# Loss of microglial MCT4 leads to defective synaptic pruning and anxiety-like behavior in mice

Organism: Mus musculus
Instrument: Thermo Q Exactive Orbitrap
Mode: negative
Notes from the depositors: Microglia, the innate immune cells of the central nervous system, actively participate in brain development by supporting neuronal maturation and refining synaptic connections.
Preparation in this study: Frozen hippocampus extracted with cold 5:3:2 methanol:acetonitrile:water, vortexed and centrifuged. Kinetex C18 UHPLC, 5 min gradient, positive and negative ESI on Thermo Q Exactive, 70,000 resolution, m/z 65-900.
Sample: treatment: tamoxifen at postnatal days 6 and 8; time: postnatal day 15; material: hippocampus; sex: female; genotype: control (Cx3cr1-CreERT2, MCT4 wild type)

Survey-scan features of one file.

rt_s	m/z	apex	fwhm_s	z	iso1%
260	262.818	3.1e3	7	-	-
261	86.023	9.8e4	15	1	4
261	75.007	8.5e4	16	-	-
261	100.932	4.9e3	11	-	-
261	175.953	3.2e3	8	-	-
261	103.013	6.6e4	12	-	-
261	337.796	5.0e3	17	-	-
261	254.864	3.7e3	4	-	-
261	258.852	3.7e3	9	-	-
261	145.060	3.4e3	8	-	-
262	98.023	9.8e4	14	-	-
262	112.998	3.9e3	12	-	-
262	233.924	3.8e3	14	-	-
262	128.070	3.6e3	8	-	-
262	235.871	3.6e3	26	-	-
262	183.076	3.0e3	4	-	-
262	135.030	8.6e3	5	-	-
262	161.889	7.4e3	3	-	-
262	149.059	4.0e3	4	-	-
262	172.949	3.1e3	5	-	-
263	133.922	3.4e3	4	-	-
263	196.935	3.2e3	11	-	-
264	100.998	4.1e4	4	-	-
264	130.956	3.7e3	4	-	-
264	151.039	3.5e3	13	-	-
265	80.000	3.3e3	3	-	-
265	132.980	3.3e3	4	-	-
265	157.920	2.8e3	8	-	-
265	135.030	9.9e3	7	-	-
265	339.796	4.4e3	21	-	-
266	134.071	2.9e3	6	-	-
266	128.958	2.7e3	4	-	-
266	162.018	2.9e3	16	-	-
266	149.034	2.6e3	6	-	-
267	114.055	3.2e3	6	-	-
267	123.038	2.6e3	2	-	-
267	98.023	9.7e4	3	-	-
267	195.938	3.6e3	13	-	-
267	184.072	2.8e3	6	-	-
268	95.979	1.0e5	13	-	-
